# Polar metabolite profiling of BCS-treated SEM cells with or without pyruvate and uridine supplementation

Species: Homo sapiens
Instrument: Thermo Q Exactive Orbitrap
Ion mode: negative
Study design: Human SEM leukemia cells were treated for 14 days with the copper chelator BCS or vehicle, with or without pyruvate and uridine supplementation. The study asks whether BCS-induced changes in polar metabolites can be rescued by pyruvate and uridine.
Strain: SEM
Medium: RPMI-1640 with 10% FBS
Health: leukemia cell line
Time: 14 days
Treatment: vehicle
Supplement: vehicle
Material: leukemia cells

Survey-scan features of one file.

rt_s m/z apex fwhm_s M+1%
740 604.070 1.8e5 9 52
740 125.006 1.6e5 15 -
740 109.999 1.5e5 12 -
740 339.200 7.9e4 5 -
740 538.856 6.8e4 5 -
740 640.944 6.5e4 6 -
740 283.191 6.2e4 6 -
741 419.966 1.5e5 15 -
741 139.994 4.4e5 17 -
741 458.902 3.7e5 20 -
741 248.973 3.5e5 3 -
741 215.977 3.3e5 14 -
741 247.009 3.1e5 8 3
741 167.989 2.8e5 15 -
741 460.900 2.7e5 5 34
741 98.490 2.3e5 14 -
741 96.004 1.9e5 14 -
741 169.087 1.7e5 74 -
741 420.958 1.7e5 11 8
741 275.964 1.5e5 11 4
741 396.001 1.4e5 14 -
741 534.855 1.2e5 5 -
741 539.853 9.1e4 5 -
741 368.009 8.7e4 5 -
741 269.212 8.6e4 6 -
741 297.153 6.9e4 5 -
743 198.059 1.3e6 14 -
743 418.962 1.1e6 13 -
743 136.994 8.5e5 15 -
743 168.984 6.8e5 15 -
743 135.986 5.5e5 17 -
743 107.991 3.8e5 15 -
743 154.047 2.9e5 15 -
743 251.469 2.7e5 14 -
743 639.940 1.5e5 11 -
743 235.942 1.3e5 13 -
743 137.036 1.2e5 74 -
743 241.217 1.1e5 5 -
743 142.999 1.0e5 84 -
743 427.053 8.6e4 5 -
743 617.946 8.4e4 8 19
743 400.976 8.4e4 5 -
743 241.145 8.3e4 5 -
743 297.244 7.7e4 5 -
743 307.213 7.3e4 5 -
743 408.046 7.2e4 14 -
743 362.993 7.1e4 5 -
743 430.006 6.9e4 5 -
744 197.914 9.9e5 8 -
744 212.002 8.9e5 23 -
744 125.994 5.0e5 15 -
744 156.996 3.2e5 14 -
744 171.066 2.1e5 9 -
744 126.986 1.7e5 17 -
744 236.997 1.1e5 9 -
744 275.013 1.0e5 5 -
744 359.025 7.3e4 14 -
744 366.970 6.7e4 5 -
745 481.977 8.6e5 16 -
745 226.018 6.7e5 21 -
746 197.999 1.0e6 15 -
746 154.014 7.2e5 37 -
746 381.048 3.5e5 11 7
746 112.988 3.1e5 12 -
746 364.991 3.1e5 5 9
746 200.994 2.5e5 17 -
746 136.040 2.1e5 326 -
746 396.961 1.8e5 5 -
746 109.007 1.8e5 11 -
746 257.981 1.8e5 5 -
746 380.052 1.1e5 11 -
746 464.991 8.5e4 5 -
746 402.011 8.0e4 14 -
746 409.074 7.7e4 5 -
746 252.468 7.0e4 5 -
746 431.030 5.7e4 11 -
747 115.076 7.3e5 76 -
747 219.968 5.9e5 23 -
747 227.202 2.5e5 326 -
747 503.946 1.6e5 21 -
747 482.978 1.3e5 8 -
747 317.946 8.7e4 5 -
747 227.021 7.0e4 8 -
748 440.945 9.8e4 20 -
749 121.029 8.1e5 32 -
749 154.004 3.2e5 9 -
749 170.995 1.6e5 12 -
749 354.960 9.8e4 8 -
749 116.035 9.4e4 322 -
749 221.182 7.1e4 6 -
749 337.041 6.8e4 9 -
749 239.129 6.4e4 5 -
749 245.039 5.6e4 8 -
750 80.965 6.1e5 331 -
750 304.079 4.1e5 8 17
750 85.029 3.6e5 18 -
750 153.991 1.6e5 6 -
750 74.991 1.2e5 325 -
750 349.041 1.2e5 10 -
750 166.014 1.0e5 42 -
750 118.041 1.0e5 163 -
750 257.981 1.0e5 3 -
750 133.014 8.0e4 88 -
750 112.999 7.7e4 91 -
750 393.985 7.4e4 5 -
750 112.012 6.1e4 11 -
750 276.983 5.8e4 11 -
750 326.061 5.7e4 9 -
750 500.972 5.4e4 25 -
750 322.980 5.4e4 8 -
751 286.068 9.3e4 11 -
751 259.961 9.1e4 14 -
752 159.066 1.1e5 178 -
752 92.022 1.1e5 320 -
752 154.047 9.2e4 6 -
752 223.134 6.0e4 3 -
753 319.031 2.1e5 12 -
753 351.057 1.3e5 11 -
753 185.155 1.3e5 322 -
753 174.012 1.2e5 12 -
753 127.076 7.8e4 320 -
755 143.108 9.5e5 376 -
755 198.058 1.4e5 6 -
755 177.029 1.1e5 73 -
755 461.057 9.9e4 9 -
755 178.992 8.0e4 135 -
755 109.041 7.1e4 316 -
755 163.025 7.0e4 26 -
755 161.036 6.1e4 186 -
755 170.008 5.5e4 34 -
756 96.977 9.1e4 320 -
756 339.057 8.1e4 11 -
756 163.113 7.0e4 320 -
756 183.103 6.9e4 169 -
756 388.945 6.8e4 47 -
756 175.033 6.7e4 11 -
756 185.987 5.4e4 22 -
758 112.988 2.0e5 5 -
758 71.014 1.4e5 322 -
758 96.960 6.4e4 51 -
759 185.082 1.3e5 326 -
759 516.965 6.0e4 18 -
761 422.087 7.0e4 9 -
761 503.981 5.8e4 25 -
764 146.025 7.3e4 316 -
767 116.983 1.1e6 11 -
767 112.988 2.0e5 9 -
767 257.981 5.5e4 3 -
768 427.054 1.1e5 14 -
769 217.018 2.7e5 22 -
769 408.042 6.9e4 20 -
769 99.045 5.3e4 316 -
770 337.041 1.1e5 12 -
770 124.016 5.6e4 20 -
772 172.025 9.6e5 20 6
772 125.024 5.4e5 20 -
772 392.047 3.8e5 23 17
772 169.014 1.1e5 20 -
772 218.019 6.2e4 17 -
773 97.029 1.1e5 23 -
776 501.850 5.4e4 23 -
776 129.019 9.1e5 12 -
776 312.036 4.6e5 12 11
776 112.988 2.5e5 14 -
776 499.849 1.3e5 23 -
776 356.026 7.4e4 12 -
778 158.893 1.2e5 31 -
778 419.871 1.0e5 21 -
779 421.872 1.5e5 19 15
780 240.871 8.5e5 26 -
780 156.895 2.1e5 28 -
780 418.872 9.8e4 20 -
780 420.873 7.1e4 20 -
780 417.871 5.7e4 20 -
781 415.873 9.4e4 21 -
781 121.029 6.6e5 20 -
781 496.849 9.3e4 16 -
781 497.848 9.2e4 17 -
781 493.850 6.7e4 16 -
781 498.849 6.7e4 17 -
782 579.028 1.5e5 11 23
783 129.019 7.6e5 30 -
783 521.983 5.2e5 18 12
783 236.870 3.3e5 30 -
783 543.951 3.1e5 19 29
783 160.893 2.2e5 31 -
783 271.472 1.0e5 17 25
783 315.849 7.4e4 28 -
784 349.041 3.9e5 17 13
784 318.848 1.1e5 28 -
784 238.870 6.2e5 26 -
784 237.871 5.7e5 25 -
784 234.872 5.4e5 26 -
784 239.871 3.5e5 25 -
784 162.893 3.2e5 33 -
784 164.895 1.4e5 29 -
784 161.894 1.3e5 34 -
784 565.936 5.7e4 19 -
785 242.873 3.3e5 25 -
786 159.894 2.5e5 29 -
